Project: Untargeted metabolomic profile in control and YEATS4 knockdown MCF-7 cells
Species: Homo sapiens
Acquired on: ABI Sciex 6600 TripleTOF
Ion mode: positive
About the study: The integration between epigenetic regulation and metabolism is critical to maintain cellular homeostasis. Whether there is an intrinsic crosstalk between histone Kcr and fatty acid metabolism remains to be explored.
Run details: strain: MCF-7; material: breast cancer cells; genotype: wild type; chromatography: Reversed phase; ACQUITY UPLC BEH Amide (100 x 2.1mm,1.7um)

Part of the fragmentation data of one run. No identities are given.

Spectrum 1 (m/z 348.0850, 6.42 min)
40.964 7
69.036 4
84.085 9
85.087 4
92.026 4
97.039 7
98.989 9
102.059 4
129.106 4
136.065 100

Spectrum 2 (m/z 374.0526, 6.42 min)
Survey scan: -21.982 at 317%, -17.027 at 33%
46.069 67
70.068 67
71.066 33
98.984 67
100.947 33
116.074 67
129.107 67
136.067 100
219.007 67
281.131 67

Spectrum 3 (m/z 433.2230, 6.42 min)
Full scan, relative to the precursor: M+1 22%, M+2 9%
66.096 8
116.074 8
158.059 8
175.124 21
212.089 8
228.075 8
255.112 8
273.128 12
415.162 8
433.223 100

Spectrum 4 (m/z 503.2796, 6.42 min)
175.130 19
240.109 19
246.190 19
258.120 19
300.172 19
369.032 19
370.023 19
390.218 19
433.229 29
503.280 100

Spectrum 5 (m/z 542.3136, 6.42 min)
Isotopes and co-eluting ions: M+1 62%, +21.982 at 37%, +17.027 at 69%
52.984 50
53.899 50
56.022 50
93.989 50
136.063 50
140.937 50
167.049 50
348.075 100
374.049 100
524.121 100

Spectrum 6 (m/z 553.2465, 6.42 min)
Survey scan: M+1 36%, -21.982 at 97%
70.041 33
72.087 33
123.841 33
164.868 33
176.182 33
182.933 33
188.003 33
330.086 67
438.216 100
551.538 67

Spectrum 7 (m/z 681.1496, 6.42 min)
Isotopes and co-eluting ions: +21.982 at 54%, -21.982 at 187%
40.008 5
45.006 5
52.069 5
79.030 5
130.170 5
141.833 5
163.842 5
164.936 5
374.051 100
553.216 10

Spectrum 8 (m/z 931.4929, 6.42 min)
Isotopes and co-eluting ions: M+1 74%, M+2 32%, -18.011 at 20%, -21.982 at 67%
50.926 6
99.099 6
110.995 6
129.087 6
155.947 6
286.030 6
374.057 22
575.443 11
681.359 11
931.505 100

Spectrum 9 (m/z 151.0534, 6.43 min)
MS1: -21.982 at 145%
41.026 86
43.059 86
45.021 86
46.039 86
46.968 86
54.020 86
78.035 100
93.062 100
106.071 100
130.168 100

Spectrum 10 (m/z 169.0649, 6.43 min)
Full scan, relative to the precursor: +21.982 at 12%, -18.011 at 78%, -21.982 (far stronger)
57.071 22
66.047 11
79.053 11
94.067 16
95.063 16
96.048 100
98.050 16
124.079 16
134.061 83
152.074 69

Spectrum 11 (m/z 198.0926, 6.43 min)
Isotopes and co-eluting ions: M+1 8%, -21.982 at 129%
54.036 16
54.986 8
56.051 16
68.051 8
70.102 8
78.973 8
81.044 8
82.049 8
98.975 100
153.067 16

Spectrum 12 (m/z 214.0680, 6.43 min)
44.916 13
55.898 13
56.950 13
63.956 13
70.065 100
71.069 39
82.985 26
110.977 26
122.049 26
126.972 26

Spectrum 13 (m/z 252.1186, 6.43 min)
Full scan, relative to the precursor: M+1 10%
82.068 60
84.047 100
86.063 30
98.064 30
104.072 37
114.057 37
124.079 30
142.054 37
188.095 45
206.106 65

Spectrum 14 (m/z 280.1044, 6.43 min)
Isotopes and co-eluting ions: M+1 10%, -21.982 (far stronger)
57.072 8
58.074 15
86.099 71
104.108 99
122.045 8
130.053 8
149.030 64
150.032 58
221.025 100
262.189 15

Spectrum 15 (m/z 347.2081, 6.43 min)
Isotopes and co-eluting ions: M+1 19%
60.046 18
74.060 14
84.083 100
101.111 11
129.107 61
130.088 26
147.118 28
218.170 11
234.156 18
329.172 11

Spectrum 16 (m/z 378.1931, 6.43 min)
94.030 20
110.076 20
130.094 20
134.097 40
179.119 20
195.116 30
211.085 20
223.113 100
223.266 20
241.044 20

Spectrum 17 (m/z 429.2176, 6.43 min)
45.030 33
70.064 100
83.042 33
109.892 33
116.074 67
171.117 67
199.113 67
231.110 67
296.136 67
314.151 100

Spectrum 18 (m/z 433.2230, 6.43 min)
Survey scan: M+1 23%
60.058 13
70.064 13
71.090 13
88.042 13
116.077 13
158.098 13
175.124 58
255.114 19
273.125 25
433.220 100

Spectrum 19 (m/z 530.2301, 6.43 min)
49.993 7
59.937 7
92.072 7
190.093 14
331.087 14
410.186 21
429.178 14
433.226 21
484.245 14
530.232 100

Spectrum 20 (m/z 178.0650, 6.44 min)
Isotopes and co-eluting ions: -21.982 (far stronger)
53.045 50
56.050 50
70.068 50
71.072 50
72.072 50
74.025 75
88.026 50
89.010 75
96.045 100
114.060 75

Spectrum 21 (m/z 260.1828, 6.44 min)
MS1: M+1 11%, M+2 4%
46.068 18
70.065 100
71.062 18
88.088 29
98.979 71
104.108 44
115.090 23
116.075 23
172.118 23
173.099 71

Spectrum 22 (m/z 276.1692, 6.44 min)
60.046 23
70.068 17
74.060 17
84.084 100
102.057 47
129.107 40
130.093 76
146.082 33
147.118 26
175.124 34

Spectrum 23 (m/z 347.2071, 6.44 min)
60.046 15
74.063 15
84.083 100
98.990 15
129.106 79
130.088 59
147.113 29
218.161 20
234.153 25
347.210 15

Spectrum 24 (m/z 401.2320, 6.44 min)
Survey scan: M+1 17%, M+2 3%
70.065 13
112.089 12
115.090 11
116.074 25
130.059 10
140.086 12
255.157 12
286.161 29
304.180 20
401.227 100

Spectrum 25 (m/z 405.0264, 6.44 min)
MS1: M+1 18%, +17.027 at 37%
70.068 17
97.032 14
116.071 10
158.099 10
175.126 10
179.057 10
286.158 17
304.171 14
308.102 10
401.233 100

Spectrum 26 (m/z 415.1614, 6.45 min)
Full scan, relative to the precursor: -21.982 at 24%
123.056 7
143.029 3
212.072 4
225.090 4
243.108 7
295.119 22
358.142 3
397.159 4
398.128 3
415.160 100

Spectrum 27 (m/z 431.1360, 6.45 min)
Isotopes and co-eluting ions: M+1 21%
114.076 6
147.066 6
156.086 6
166.991 6
220.071 12
295.119 19
311.085 12
356.099 12
401.951 12
415.162 100

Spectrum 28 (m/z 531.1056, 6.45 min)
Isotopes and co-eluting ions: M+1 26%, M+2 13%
97.092 33
110.076 33
140.025 33
155.094 67
168.017 67
243.051 100
287.053 67
401.041 100
431.137 100
461.518 67

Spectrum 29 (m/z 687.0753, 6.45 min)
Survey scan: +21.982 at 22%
85.890 6
112.080 6
155.143 6
171.185 6
172.916 6
180.920 6
200.940 6
427.012 100
432.095 12
531.229 12

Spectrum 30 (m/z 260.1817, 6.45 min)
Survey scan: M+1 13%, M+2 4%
46.066 26
70.065 100
86.103 13
88.087 23
98.977 34
104.108 28
106.115 24
115.089 30
125.006 16
173.097 16

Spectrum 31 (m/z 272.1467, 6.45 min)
60.058 8
70.066 100
75.031 8
112.090 21
116.075 32
140.084 8
175.128 17
178.989 13
195.088 13
213.097 13

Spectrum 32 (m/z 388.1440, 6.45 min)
70.071 15
98.072 15
101.064 15
111.047 30
129.058 100
130.053 15
137.069 15
164.089 15
175.118 15
210.098 57

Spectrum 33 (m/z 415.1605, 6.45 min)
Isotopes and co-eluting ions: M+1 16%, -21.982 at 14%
123.054 9
143.036 4
212.068 6
225.095 6
226.078 7
243.102 6
295.111 27
312.127 3
397.161 6
415.157 100

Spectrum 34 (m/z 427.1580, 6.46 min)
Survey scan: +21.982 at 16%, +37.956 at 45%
84.052 18
97.031 36
103.024 18
110.073 18
130.053 45
136.068 50
250.098 56
295.111 27
298.113 27
415.165 100

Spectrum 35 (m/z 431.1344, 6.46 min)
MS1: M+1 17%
46.067 50
50.033 50
75.003 50
103.066 50
130.051 50
136.067 100
164.080 50
184.147 50
231.082 50
237.936 50

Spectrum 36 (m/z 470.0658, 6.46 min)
70.070 12
81.026 12
120.073 12
136.062 100
144.931 12
148.066 12
282.171 23
348.088 35
355.206 23
431.125 35

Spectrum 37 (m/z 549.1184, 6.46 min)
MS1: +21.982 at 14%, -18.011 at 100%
121.138 19
140.023 19
156.081 9
158.112 9
168.024 19
169.035 9
243.054 100
245.067 19
287.050 38
384.090 19

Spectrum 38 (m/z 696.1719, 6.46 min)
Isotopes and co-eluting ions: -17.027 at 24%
147.142 33
158.961 33
166.953 33
191.044 33
227.922 33
238.835 33
274.968 67
332.062 67
374.046 67
679.155 100

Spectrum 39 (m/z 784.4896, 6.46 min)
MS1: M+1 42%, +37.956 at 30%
49.024 5
77.969 5
80.936 5
94.890 9
105.979 5
120.079 5
203.903 9
332.073 9
696.348 9
784.489 100

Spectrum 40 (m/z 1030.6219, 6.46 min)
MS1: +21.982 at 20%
43.923 8
157.127 8
187.808 8
195.129 8
231.781 8
255.090 8
280.954 8
311.665 8
784.501 38
1030.616 100

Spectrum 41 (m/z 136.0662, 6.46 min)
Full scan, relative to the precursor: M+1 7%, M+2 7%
40.022 4
67.032 8
74.028 4
91.058 6
92.027 20
94.044 6
109.052 6
119.038 100
136.069 41

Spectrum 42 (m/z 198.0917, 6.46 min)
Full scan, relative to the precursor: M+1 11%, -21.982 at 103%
50.992 8
54.984 16
74.062 8
95.066 8
96.999 16
98.978 100
104.871 8
109.055 8
119.036 24
136.069 24

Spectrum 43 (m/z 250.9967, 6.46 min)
56.049 7
59.049 7
68.050 7
84.044 19
85.028 7
98.061 7
98.976 7
130.055 32
196.972 42
223.985 100

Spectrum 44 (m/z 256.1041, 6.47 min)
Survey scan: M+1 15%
45.035 6
60.079 16
70.064 9
86.098 58
104.109 100
123.061 9
124.061 9
125.000 36
166.072 20
184.077 13

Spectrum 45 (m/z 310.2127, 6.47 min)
70.065 29
76.022 49
78.019 100
84.046 63
118.016 25
130.051 35
144.034 20
146.011 25
164.024 50
213.132 22

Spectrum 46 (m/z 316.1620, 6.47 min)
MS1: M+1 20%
70.067 100
78.021 14
116.076 14
130.055 14
144.029 22
152.076 14
164.021 14
173.105 14
199.113 29
213.130 14

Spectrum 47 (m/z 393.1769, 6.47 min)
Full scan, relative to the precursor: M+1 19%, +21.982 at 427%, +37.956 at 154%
66.969 17
72.084 34
84.044 17
86.098 26
126.060 100
144.070 17
156.034 17
168.072 17
173.059 57
204.094 26

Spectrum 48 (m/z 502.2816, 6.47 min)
46.065 6
70.063 13
83.050 6
126.057 13
155.031 13
215.119 13
258.068 13
368.048 25
445.262 13
502.283 100

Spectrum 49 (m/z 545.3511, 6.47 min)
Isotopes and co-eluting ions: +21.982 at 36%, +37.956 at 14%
171.117 9
260.209 18
268.144 9
347.255 9
399.240 13
426.281 9
444.310 9
501.310 13
527.351 18
545.345 100

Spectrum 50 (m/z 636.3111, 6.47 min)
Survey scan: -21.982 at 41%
52.925 25
82.043 25
120.069 25
129.106 50
171.029 25
181.984 25
188.891 25
199.108 25
399.240 50
545.375 100

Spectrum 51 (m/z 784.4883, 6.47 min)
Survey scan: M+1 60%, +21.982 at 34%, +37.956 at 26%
74.928 2
114.120 2
129.085 2
240.147 2
274.279 2
297.333 2
504.976 5
566.348 5
636.297 7
784.495 100

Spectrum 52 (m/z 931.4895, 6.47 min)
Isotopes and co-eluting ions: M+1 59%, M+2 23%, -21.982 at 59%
187.008 5
230.001 5
290.924 5
346.007 5
451.072 5
470.258 5
470.523 5
479.295 5
784.479 30
931.489 100

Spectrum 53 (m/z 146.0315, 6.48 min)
43.022 10
45.033 20
58.997 20
60.083 29
62.931 100
70.067 20
72.084 39
87.051 20
100.028 20
104.960 20

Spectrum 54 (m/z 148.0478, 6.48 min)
41.041 14
56.050 26
57.053 4
74.007 4
84.046 100
85.051 23

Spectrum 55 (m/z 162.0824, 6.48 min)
43.018 71
55.018 35
56.052 26
57.035 20
60.083 47
84.047 40
85.030 100
98.060 55
102.093 46
103.042 90

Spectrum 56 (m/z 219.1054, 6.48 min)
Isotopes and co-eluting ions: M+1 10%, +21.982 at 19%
44.049 43
56.050 7
82.066 14
84.046 100
98.976 14
102.058 35
130.056 21
136.937 14
148.065 14
156.067 14

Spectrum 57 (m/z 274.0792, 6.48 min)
56.049 34
68.983 13
70.069 13
84.047 34
86.098 20
98.990 20
102.058 100
104.111 60
184.077 20
256.099 27

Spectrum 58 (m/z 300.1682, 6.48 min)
45.037 18
59.063 18
70.068 71
73.876 18
89.063 18
97.103 18
102.056 36
136.065 36
203.109 100
216.161 36

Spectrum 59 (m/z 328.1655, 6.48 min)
49.987 14
57.069 29
69.055 14
70.067 100
98.986 57
139.039 29
185.099 29
203.043 29
264.045 29
310.053 43

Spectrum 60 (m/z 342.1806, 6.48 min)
51.949 67
69.960 33
70.067 100
84.053 33
95.037 33
98.990 33
110.079 33
199.111 67
227.111 67
245.125 100

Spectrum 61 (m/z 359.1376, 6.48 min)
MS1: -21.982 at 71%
70.074 30
86.068 30
143.086 60
171.082 30
183.078 30
184.085 30
189.090 30
261.137 30
341.154 45
359.132 100

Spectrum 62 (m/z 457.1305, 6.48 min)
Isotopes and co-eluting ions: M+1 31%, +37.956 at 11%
69.889 20
75.036 20
76.033 20
99.049 40
243.089 40
359.156 40
414.136 40
430.867 40
439.124 100
443.887 40

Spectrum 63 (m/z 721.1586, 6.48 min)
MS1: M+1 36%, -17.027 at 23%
62.065 25
84.118 25
126.107 25
136.065 50
150.083 25
154.046 25
376.047 50
439.132 50
524.073 100
542.098 50

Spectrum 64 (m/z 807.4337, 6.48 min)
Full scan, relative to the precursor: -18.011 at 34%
70.977 2
99.043 2
122.846 2
127.124 2
359.172 4
374.047 4
557.287 6
568.926 4
591.504 4
807.432 100

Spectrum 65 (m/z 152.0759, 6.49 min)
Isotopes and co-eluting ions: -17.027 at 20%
53.040 20
68.913 20
79.056 20
80.909 20
87.937 20
106.067 40
107.078 100
134.063 80
136.079 40
152.078 40

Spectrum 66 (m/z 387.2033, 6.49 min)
57.903 10
70.067 100
87.069 10
97.027 10
134.029 10
141.108 24
169.101 24
201.096 52
346.039 14
387.204 19

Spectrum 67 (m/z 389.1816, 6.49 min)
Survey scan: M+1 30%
70.066 100
84.080 27
86.098 27
111.047 27
112.052 27
129.055 41
130.088 27
147.115 27
171.119 68
236.003 41

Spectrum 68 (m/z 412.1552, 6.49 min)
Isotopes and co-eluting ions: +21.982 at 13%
60.044 16
130.055 33
152.071 33
170.036 33
179.059 33
198.086 33
216.095 100
234.098 49
291.087 33
352.049 33

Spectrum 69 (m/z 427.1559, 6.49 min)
47.050 16
60.017 16
61.013 16
84.043 32
97.034 32
130.050 100
136.072 64
250.103 90
252.176 32
298.109 32

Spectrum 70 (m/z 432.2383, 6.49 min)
70.068 50
86.096 50
104.114 50
129.108 75
232.103 50
250.100 50
258.127 50
272.140 50
283.148 50
432.236 100

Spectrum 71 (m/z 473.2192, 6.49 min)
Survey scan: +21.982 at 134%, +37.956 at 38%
122.073 17
126.058 26
129.106 17
156.085 26
186.133 17
235.093 17
236.076 17
252.118 43
253.105 43
270.131 100

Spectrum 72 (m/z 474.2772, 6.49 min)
126.057 19
129.103 100
175.128 13
189.091 13
230.156 19
244.168 13
253.101 13
271.139 13
323.196 19
474.277 74

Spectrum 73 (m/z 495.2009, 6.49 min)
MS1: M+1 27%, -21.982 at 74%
70.067 9
123.055 5
129.112 9
178.062 9
194.085 9
243.107 19
275.092 9
340.135 9
358.137 100
375.151 24

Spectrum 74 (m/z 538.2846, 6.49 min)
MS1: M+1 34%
113.892 30
177.107 45
223.076 30
281.063 61
283.055 61
317.143 30
360.073 30
368.029 30
417.038 30
495.205 100

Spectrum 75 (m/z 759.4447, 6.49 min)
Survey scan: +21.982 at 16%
126.117 6
169.811 6
205.105 6
208.852 6
211.110 6
217.100 6
430.100 13
504.136 13
538.283 19
759.443 100

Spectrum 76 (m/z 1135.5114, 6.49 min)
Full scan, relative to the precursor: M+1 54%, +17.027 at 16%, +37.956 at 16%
171.955 17
189.175 9
220.086 9
225.089 9
238.922 9
258.163 9
265.735 9
307.112 9
759.424 43
1135.522 100

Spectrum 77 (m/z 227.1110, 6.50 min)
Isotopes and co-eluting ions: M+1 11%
56.050 20
70.068 100
76.008 20
84.050 100
91.042 20
96.041 20
110.075 40
116.073 60
137.006 40
210.101 40

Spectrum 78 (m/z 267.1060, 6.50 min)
57.070 25
81.046 50
98.982 25
122.073 75
124.014 50
153.865 100
156.081 50
163.092 75
209.885 75
236.208 50

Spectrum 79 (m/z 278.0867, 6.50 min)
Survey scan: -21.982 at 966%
44.056 33
45.052 33
73.071 33
84.047 67
86.099 67
98.982 33
100.042 33
104.112 100
195.843 100
225.133 67

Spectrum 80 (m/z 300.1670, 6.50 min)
54.033 9
70.067 100
81.044 9
86.062 27
110.075 27
121.885 18
151.114 18
168.139 18
203.109 36
214.960 18

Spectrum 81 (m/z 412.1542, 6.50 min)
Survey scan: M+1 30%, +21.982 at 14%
70.067 14
130.051 22
142.053 22
152.076 14
159.050 14
162.024 14
216.089 100
234.105 22
291.082 22
412.159 22

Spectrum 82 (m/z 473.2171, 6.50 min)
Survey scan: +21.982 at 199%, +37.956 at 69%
70.066 16
87.060 16
110.075 24
126.055 32
156.081 42
235.095 41
236.072 24
252.123 100
253.092 99
270.133 96

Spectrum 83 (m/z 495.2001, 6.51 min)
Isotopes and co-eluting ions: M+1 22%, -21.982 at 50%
47.033 2
109.902 2
110.070 2
238.089 3
243.105 3
245.122 3
275.087 9
358.127 29
375.168 3
495.202 100

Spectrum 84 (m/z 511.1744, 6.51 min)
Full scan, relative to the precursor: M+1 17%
72.995 6
147.083 6
157.087 6
177.040 6
358.145 12
364.103 12
374.107 19
391.127 19
495.202 46
511.175 100

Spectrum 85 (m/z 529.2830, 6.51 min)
70.066 18
110.075 12
143.080 12
169.097 18
195.008 12
316.160 100
374.058 18
387.210 18
511.179 24
529.282 18

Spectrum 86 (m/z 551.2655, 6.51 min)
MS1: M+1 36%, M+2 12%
62.933 2
96.869 2
97.123 2
99.056 2
143.086 5
227.081 5
316.155 5
379.174 5
422.226 12
551.262 100

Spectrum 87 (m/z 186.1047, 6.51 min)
70.067 10
81.045 31
82.049 10
83.066 10
84.004 21
84.997 10
113.007 21
123.070 100
124.083 21
151.071 21

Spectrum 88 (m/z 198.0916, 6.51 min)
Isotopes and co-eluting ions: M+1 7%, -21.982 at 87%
40.946 6
54.989 6
60.050 6
71.064 6
79.054 6
84.931 6
86.040 6
95.066 6
98.979 100
153.071 12

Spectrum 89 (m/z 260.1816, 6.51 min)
46.068 54
70.067 100
71.064 25
84.047 25
88.090 25
98.978 78
104.111 49
114.068 42
116.074 67
203.160 34

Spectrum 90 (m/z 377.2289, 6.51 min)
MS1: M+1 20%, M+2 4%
70.068 10
116.074 13
130.092 13
158.095 22
175.124 67
203.108 18
259.142 20
333.204 25
359.221 13
377.229 100

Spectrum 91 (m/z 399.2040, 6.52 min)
70.067 38
97.029 44
102.059 40
116.079 15
136.066 83
155.084 34
250.101 100
284.130 34
340.934 20
377.220 31

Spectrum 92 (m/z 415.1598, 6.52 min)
97.026 14
101.072 29
108.011 14
136.064 29
212.067 29
250.098 29
284.135 43
295.103 29
399.011 29
415.158 100

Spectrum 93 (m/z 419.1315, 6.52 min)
55.996 7
57.065 7
70.067 14
71.088 14
85.104 14
122.076 100
126.041 34
147.068 14
149.031 14
298.063 21

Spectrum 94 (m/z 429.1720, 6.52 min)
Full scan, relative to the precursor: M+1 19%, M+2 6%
81.045 3
122.075 100
156.062 46
179.052 10
199.076 4
291.070 3
300.124 42
308.103 16
412.140 5
429.171 80

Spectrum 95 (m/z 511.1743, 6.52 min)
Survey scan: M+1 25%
116.074 7
122.076 100
156.064 22
291.056 15
300.134 29
308.096 15
374.104 29
411.147 15
412.134 22
429.171 80

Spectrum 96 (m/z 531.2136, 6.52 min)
41.055 4
89.008 4
122.911 4
140.017 4
145.891 4
327.132 100
345.140 8
401.054 8
511.179 8
531.208 25

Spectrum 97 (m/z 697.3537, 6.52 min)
180.814 18
242.126 18
258.114 18
310.318 18
327.142 36
336.220 36
390.031 36
488.321 36
568.045 36
599.382 100

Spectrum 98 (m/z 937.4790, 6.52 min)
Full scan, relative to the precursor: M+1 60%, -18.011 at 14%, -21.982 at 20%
96.099 3
119.119 3
155.077 3
211.971 3
251.253 3
279.847 3
286.285 3
289.244 3
697.356 7
937.475 100

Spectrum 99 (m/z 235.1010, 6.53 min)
57.075 20
60.049 60
75.880 20
83.053 20
84.048 100
85.048 40
86.109 20
102.059 40
130.056 40
151.868 40

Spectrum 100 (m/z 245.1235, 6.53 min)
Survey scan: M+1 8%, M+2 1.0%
70.067 100

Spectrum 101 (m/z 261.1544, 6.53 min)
70.067 100
215.142 8
261.150 7

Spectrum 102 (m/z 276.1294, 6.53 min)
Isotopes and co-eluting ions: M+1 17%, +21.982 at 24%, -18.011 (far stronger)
44.052 72
83.063 28
84.047 100
98.979 13
100.078 13
101.076 13
110.063 13
130.052 37
146.086 21
156.067 17

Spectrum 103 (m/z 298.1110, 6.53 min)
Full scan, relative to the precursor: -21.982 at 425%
61.011 50
98.980 50
110.974 50
123.059 50
136.069 100
151.050 50
169.065 50
193.111 100
239.127 50
253.090 75

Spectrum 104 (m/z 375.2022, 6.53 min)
63.950 33
70.070 33
75.050 33
84.086 67
129.106 67
245.116 67
260.093 67
262.153 67
298.356 100
307.044 67

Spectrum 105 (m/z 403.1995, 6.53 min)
70.064 100
86.098 33
115.088 33
122.068 33
138.973 33
151.816 33
155.087 67
156.090 33
162.156 33
201.132 67

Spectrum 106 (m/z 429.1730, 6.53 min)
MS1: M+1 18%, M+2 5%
81.045 5
122.076 100
155.089 4
156.066 33
179.056 12
291.075 3
300.121 39
308.101 10
412.148 5
429.174 75

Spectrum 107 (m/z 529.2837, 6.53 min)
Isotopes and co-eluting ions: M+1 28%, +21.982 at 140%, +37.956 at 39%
70.067 13
81.047 13
122.076 97
155.084 13
156.066 32
169.101 19
300.129 38
308.116 19
316.163 100
429.180 85

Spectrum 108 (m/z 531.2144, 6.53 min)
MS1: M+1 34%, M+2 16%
86.099 10
93.924 5
243.059 10
316.160 15
327.134 100
380.182 10
385.009 10
401.034 10
429.034 10
531.221 19

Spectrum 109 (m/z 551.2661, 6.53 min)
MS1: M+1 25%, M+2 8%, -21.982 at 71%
59.953 3
70.067 3
80.088 3
84.968 3
109.986 3
140.025 3
142.033 5
327.132 8
345.133 5
551.259 100

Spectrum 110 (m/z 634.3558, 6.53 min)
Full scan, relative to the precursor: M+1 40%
122.141 6
133.063 6
135.851 6
163.974 6
164.212 6
170.853 6
177.805 6
514.323 11
551.273 17
634.353 100

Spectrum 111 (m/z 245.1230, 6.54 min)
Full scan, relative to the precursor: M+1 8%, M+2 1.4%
70.068 100

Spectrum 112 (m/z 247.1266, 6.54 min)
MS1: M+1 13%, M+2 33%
70.068 100
71.069 6
136.064 8

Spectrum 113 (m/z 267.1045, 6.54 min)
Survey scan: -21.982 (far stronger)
40.959 20
48.003 20
70.069 40
81.047 40
122.073 100
152.033 40
153.865 40
156.087 40
170.058 40
191.089 40

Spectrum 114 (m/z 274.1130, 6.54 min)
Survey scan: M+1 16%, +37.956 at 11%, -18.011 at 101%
56.050 6
70.067 4
84.047 51
99.057 100
102.059 6
104.109 18
125.003 6
130.053 19
145.062 12
153.073 17

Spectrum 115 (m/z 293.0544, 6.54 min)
44.051 67
46.898 67
56.050 100
74.009 67
84.047 67
99.060 67
101.028 67
110.075 100
129.999 100
152.038 100

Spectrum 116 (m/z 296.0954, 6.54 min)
46.065 100
59.056 31
76.026 31
86.100 31
104.114 78
120.071 31
149.026 31
152.041 31
158.953 31
251.068 31

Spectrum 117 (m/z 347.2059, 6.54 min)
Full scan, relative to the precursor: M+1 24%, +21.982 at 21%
70.070 25
84.083 100
98.986 25
115.039 25
129.106 92
130.055 25
183.124 25
183.982 25
201.132 37
347.209 49

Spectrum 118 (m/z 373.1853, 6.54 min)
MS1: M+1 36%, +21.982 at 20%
70.068 50
84.083 38
116.068 23
127.089 30
129.106 100
148.068 15
155.086 56
181.100 23
198.090 15
226.130 30
